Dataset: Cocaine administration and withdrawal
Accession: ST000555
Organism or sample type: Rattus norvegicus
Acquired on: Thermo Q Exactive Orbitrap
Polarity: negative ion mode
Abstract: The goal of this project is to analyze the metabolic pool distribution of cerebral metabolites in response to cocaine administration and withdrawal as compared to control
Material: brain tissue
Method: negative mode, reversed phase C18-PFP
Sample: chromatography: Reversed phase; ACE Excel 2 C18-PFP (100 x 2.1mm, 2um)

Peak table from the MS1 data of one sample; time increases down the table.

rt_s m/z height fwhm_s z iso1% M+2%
362 896.3 1.9e4 2 - - -
362 496.8 1.7e4 3 - - -
362 728.7 1.5e4 3 - - -
362 657.5 1.4e4 4 - - -
362 159.1 1.4e4 3 - - -
362 994.1 1.2e4 2 - - -
362 798.3 1.2e4 4 - - -
362 927.2 1.1e4 7 - - -
362 764.1 1.1e4 3 - - -
362 714.6 9.8e3 5 - - -
362 734.4 7.9e3 6 - - -
362 651.0 7.7e3 5 - - -
362 270.4 7.1e3 5 - - -
362 209.1 6.4e3 6 - - -
363 782.9 5.0e4 3 - - -
363 834.8 3.4e4 3 - - -
363 649.6 2.8e4 5 - - -
363 291.3 2.7e4 2 - - -
363 678.9 2.6e4 1 - - -
363 508.6 2.5e4 2 1 50 -
363 667.9 2.3e4 3 1 51 -
363 679.9 2.1e4 2 - - -
363 915.1 2.1e4 5 - - -
363 565.6 2.0e4 4 - - -
363 791.6 1.9e4 2 - - -
363 630.9 1.8e4 2 - - -
363 637.5 1.6e4 3 - - -
363 973.8 1.4e4 15 - - -
363 908.1 1.4e4 3 - - -
363 715.7 1.3e4 3 - - -
363 987.7 1.2e4 4 - - -
363 424.7 1.1e4 3 - - -
363 983.4 1.1e4 7 - - -
363 753.3 8.1e3 3 - - -
363 479.6 7.9e3 5 - - -
363 187.2 7.6e3 4 - - -
363 552.6 7.0e3 4 - - -
363 626.4 6.1e3 3 - - -
363 849.4 3.8e4 3 - - -
363 850.3 3.8e4 10 - - -
363 273.3 2.3e4 2 - - -
363 364.4 2.0e4 3 - - -
363 837.5 2.0e4 9 - - -
363 805.4 1.6e4 4 - - -
363 829.4 1.5e4 4 - - -
363 408.3 1.5e4 2 - - -
363 967.6 1.3e4 6 - - -
363 893.8 1.1e4 3 - - -
363 867.3 9.5e3 4 - - -
363 205.2 8.8e3 2 - - -
363 593.4 8.4e3 3 - - -
363 521.7 7.2e3 3 - - -
363 732.8 7.0e3 5 - - -
363 751.0 6.6e3 3 - - -
363 782.5 5.4e4 6 - - -
363 284.3 2.3e4 5 - - -
363 883.9 1.9e4 3 - - -
363 690.5 1.2e4 4 - - -
363 670.5 1.0e4 18 - - -
363 589.7 9.1e3 5 - - -
363 277.2 6.6e3 14 - - -
363 215.2 6.1e3 16 - - -
364 506.4 6.0e4 3 1 40 -
364 570.0 3.1e4 4 1 47 -
364 846.0 2.7e4 3 - - -
364 891.4 2.0e4 4 1 87 -
364 918.2 1.6e4 13 - - -
364 698.1 9.1e3 4 - - -
364 954.8 6.8e3 2 - - -
364 477.6 1.8e4 4 - - -
364 300.4 8.0e3 2 - - -
364 853.1 7.9e3 5 - - -
364 988.0 6.5e3 5 - - -
364 607.7 6.2e3 11 - - -
365 958.4 3.2e4 6 1 43 -
365 433.2 1.4e4 2 - - -
365 794.0 1.2e4 1 - - -
365 716.4 1.2e4 3 - - -
365 993.2 1.0e4 3 - - -
365 800.6 1.0e4 6 - - -
365 613.2 9.6e3 4 - - -
365 650.7 8.9e3 5 - - -
365 799.7 7.5e3 2 - - -
365 629.2 6.3e3 4 - - -
365 848.1 6.3e4 9 1 61 -
365 298.3 5.9e4 2 - - -
365 863.3 3.9e4 14 - - -
365 958.0 2.6e4 4 1 52 -
365 433.6 2.6e4 4 - - -
365 718.6 2.4e4 2 - - -
365 972.6 1.9e4 4 - - -
365 431.2 1.8e4 2 - - -
365 401.0 1.7e4 5 - - -
365 672.7 1.7e4 8 - - -
365 481.3 1.4e4 4 - - -
365 947.8 1.1e4 3 - - -
365 377.1 1.0e4 2 - - -
365 414.7 9.7e3 5 - - -
365 250.5 8.1e3 4 - - -
365 770.8 7.8e3 5 - - -
365 615.4 7.2e3 4 - - -
365 743.7 7.2e3 5 - - -
365 668.6 5.9e3 3 - - -
366 378.4 3.4e4 2 - - -
366 931.9 1.8e4 3 - - -
366 838.7 1.7e4 2 - - -
366 928.3 1.3e4 8 - - -
366 880.5 1.2e4 3 - - -
366 684.5 1.1e4 3 - - -
366 523.4 9.3e3 4 - - -
366 361.3 9.3e3 5 - - -
366 842.7 8.9e3 4 - - -
366 906.4 8.6e3 5 1 66 -
366 735.4 8.2e3 5 - - -
366 594.3 7.5e3 10 - - -
366 678.5 7.1e3 6 - - -
366 847.5 5.2e4 11 - - -
366 393.2 4.3e4 2 - - -
366 885.2 3.3e4 5 - - -
366 359.4 2.8e4 8 - - -
366 422.4 2.8e4 2 - - -
366 423.2 2.7e4 3 - - -
366 945.9 2.1e4 8 - - -
366 379.1 2.0e4 3 - - -
366 939.3 1.6e4 4 - - -
366 992.5 1.5e4 2 - - -
366 729.6 1.5e4 6 - - -
366 821.8 1.3e4 5 1 52 -
366 657.3 9.0e3 2 - - -
366 748.7 8.9e3 3 - - -
366 432.3 8.8e3 3 - - -
366 921.9 7.1e3 4 - - -
366 920.9 5.9e3 3 - - -
366 384.2 4.0e4 2 - - -
366 956.4 3.3e4 6 - - -
366 129.0 2.0e4 16 - - -
366 693.4 1.9e4 2 - - -
366 854.7 1.7e4 10 - - -
366 730.4 1.3e4 6 - - -
366 925.8 1.3e4 4 - - -
366 919.2 1.2e4 7 - - -
366 954.2 1.1e4 4 - - -
366 929.9 9.6e3 2 - - -
366 425.3 9.0e3 3 - - -
366 685.7 8.9e3 7 - - -
366 946.4 8.2e3 3 - - -
367 340.3 2.3e4 2 - - -
367 913.6 2.0e4 4 - - -
367 783.7 1.9e4 7 - - -
367 952.9 1.4e4 4 - - -
367 961.7 1.0e4 2 - - -
367 472.5 7.4e3 5 - - -
367 406.7 7.0e3 2 - - -
367 400.4 6.2e3 4 - - -
367 900.3 3.8e4 15 - - -
367 726.7 3.0e4 9 1 67 -
367 849.5 2.6e4 8 - - -
367 959.6 2.5e4 6 - - -
367 910.4 2.1e4 9 - - -
367 878.4 2.0e4 13 - - -
367 869.3 1.3e4 6 - - -
367 744.7 1.2e4 4 - - -
367 951.0 9.4e3 3 - - -
367 732.6 9.2e3 6 - - -
367 709.5 8.2e3 3 - - -
367 819.5 7.9e3 3 - - -
367 165.0 7.0e3 8 - - -
368 886.5 5.7e4 6 - - -
368 909.6 1.4e4 3 - - -
368 943.0 1.2e4 2 - - -
368 981.9 1.2e4 4 - - -
368 689.7 1.1e4 2 - - -
368 908.5 1.1e4 3 - - -
368 406.4 1.0e4 3 - - -
368 806.4 8.7e3 7 - - -
368 682.2 7.9e3 4 - - -
368 801.8 7.7e3 3 - - -
368 579.6 7.7e3 4 - - -
368 846.6 3.0e4 3 - - -
368 884.4 2.6e4 14 1 88 -
368 254.2 1.1e4 3 - - -
368 700.8 1.0e4 5 - - -
368 758.0 9.7e3 3 - - -
368 597.3 8.4e3 6 - - -
368 158.1 8.3e3 5 - - -
368 999.0 7.7e3 8 - - -
369 884.0 2.7e4 4 - - -
369 444.8 1.7e4 3 - - -
369 228.6 1.3e4 2 - - -
369 952.3 1.2e4 5 - - -
369 923.7 1.1e4 4 - - -
369 930.2 1.0e4 4 - - -
369 720.8 9.6e3 2 1 38 -
369 348.5 7.3e3 5 - - -
369 762.7 6.8e3 12 - - -
369 671.1 6.4e3 4 - - -
369 386.2 6.3e3 4 - - -
369 776.7 6.2e3 4 - - -
369 890.2 4.5e4 13 - - -
369 914.4 3.2e4 5 - - -
